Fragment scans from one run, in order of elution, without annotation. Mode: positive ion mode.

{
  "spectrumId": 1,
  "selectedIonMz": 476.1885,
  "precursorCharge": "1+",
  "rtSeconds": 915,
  "data": {"52.979": 30,"66.954": 29,"68.087": 30,"96.046": 33,"109.064": 33,"112.112": 32,"115.090": 35,"166.058": 38,"244.099": 32,"260.135": 33,"262.268": 32,"280.298": 35,"293.741": 34,"359.423": 33,"367.056": 33,"367.180": 38,"381.951": 36,"419.396": 50,"458.273": 52,"458.326": 38,"476.193": 100}
}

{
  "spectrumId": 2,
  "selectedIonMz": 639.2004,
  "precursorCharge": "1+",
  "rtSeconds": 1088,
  "data": {"69.070": 2,"133.101": 4,"149.024": 4,"217.086": 3,"240.123": 6,"249.073": 2,"257.079": 4,"267.114": 3,"305.062": 4,"335.150": 4,"351.144": 4,"373.126": 3,"492.215": 4,"509.175": 9,"523.153": 4,"539.149": 15,"567.218": 64,"619.185": 2,"639.199": 100}
}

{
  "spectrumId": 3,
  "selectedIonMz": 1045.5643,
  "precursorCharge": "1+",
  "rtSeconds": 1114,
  "data": {"80.080": 3,"86.902": 3,"187.812": 3,"217.008": 4,"224.282": 4,"292.907": 4,"294.284": 4,"306.687": 3,"387.395": 3,"466.556": 3,"544.325": 4,"572.759": 5,"589.726": 5,"617.798": 4,"771.433": 7,"820.088": 6,"841.492": 3,"870.595": 3,"969.529": 4,"977.508": 4,"995.525": 14,"1013.541": 100,"1038.459": 3,"1045.573": 16}
}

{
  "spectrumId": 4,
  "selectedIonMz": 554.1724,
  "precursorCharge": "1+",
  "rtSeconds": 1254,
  "data": {"85.100": 85,"89.059": 78,"103.099": 43,"112.914": 49,"133.085": 100,"133.101": 52,"170.010": 50,"177.111": 65,"198.194": 56,"271.170": 51,"282.098": 52,"497.567": 53,"505.832": 54}
}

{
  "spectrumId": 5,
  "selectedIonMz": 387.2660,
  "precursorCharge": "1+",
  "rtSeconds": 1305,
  "data": {"83.085": 3,"105.070": 4,"109.065": 2,"109.101": 4,"123.080": 3,"123.116": 3,"132.947": 2,"135.117": 2,"137.096": 2,"149.132": 2,"171.080": 2,"175.148": 2,"179.106": 6,"193.102": 2,"207.116": 2,"207.138": 3,"209.132": 3,"221.096": 5,"233.132": 2,"235.113": 2,"249.164": 3,"261.127": 4,"263.143": 4,"273.128": 2,"275.143": 3,"275.180": 2,"289.158": 3,"290.167": 2,"303.174": 4,"316.384": 2,"317.189": 3,"371.237": 4,"376.944": 2,"383.995": 2,"385.005": 2,"387.267": 100}
}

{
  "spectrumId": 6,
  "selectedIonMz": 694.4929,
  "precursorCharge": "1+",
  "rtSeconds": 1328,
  "data": {"53.057": 2,"99.101": 2,"100.057": 2,"109.101": 2,"132.065": 3,"145.126": 2,"242.141": 3,"267.067": 2,"274.715": 2,"288.792": 2,"311.294": 4,"439.201": 6,"495.265": 100,"500.089": 2,"545.258": 2,"551.327": 96,"607.045": 3,"607.389": 38,"663.454": 4,"690.993": 2}
}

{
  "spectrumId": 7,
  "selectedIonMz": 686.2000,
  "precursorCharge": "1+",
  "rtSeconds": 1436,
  "data": {"91.057": 49,"114.073": 12,"149.045": 12,"167.055": 33,"168.055": 5,"169.051": 7,"221.083": 7,"223.063": 8,"225.043": 23,"225.061": 4,"226.043": 9,"227.020": 4,"227.039": 8,"239.094": 48,"240.096": 14,"241.092": 16,"284.860": 3,"285.009": 8,"287.007": 6,"299.061": 17,"300.059": 9,"301.059": 19,"322.794": 4,"355.068": 29,"356.071": 15,"357.067": 26,"359.027": 90,"360.027": 56,"361.025": 100,"373.080": 6,"375.077": 8,"418.995": 7,"420.991": 12,"429.034": 4,"429.086": 7,"431.086": 12}
}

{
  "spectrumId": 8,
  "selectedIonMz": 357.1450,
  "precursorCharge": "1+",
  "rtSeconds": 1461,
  "data": {"55.954": 1,"77.011": 1,"106.126": 1,"116.030": 1,"140.134": 1,"159.064": 7,"237.072": 2,"297.093": 28,"351.312": 1,"357.146": 100}
}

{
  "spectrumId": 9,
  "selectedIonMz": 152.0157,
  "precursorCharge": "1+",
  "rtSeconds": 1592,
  "data": {"110.060": 1,"152.016": 100}
}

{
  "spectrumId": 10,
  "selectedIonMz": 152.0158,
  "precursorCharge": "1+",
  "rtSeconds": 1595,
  "data": {"151.049": 1,"152.016": 100,"152.061": 64,"152.070": 11,"152.105": 2}
}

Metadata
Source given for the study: environmental samples
Acquired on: LTQ Orbitrap Elite
Study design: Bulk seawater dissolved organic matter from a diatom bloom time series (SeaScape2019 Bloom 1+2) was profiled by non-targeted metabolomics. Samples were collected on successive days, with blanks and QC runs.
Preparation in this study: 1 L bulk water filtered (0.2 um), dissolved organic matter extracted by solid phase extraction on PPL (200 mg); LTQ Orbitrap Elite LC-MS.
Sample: material: bulk seawater dissolved organic matter; extract: solid phase extraction, PPL 200 mg
Data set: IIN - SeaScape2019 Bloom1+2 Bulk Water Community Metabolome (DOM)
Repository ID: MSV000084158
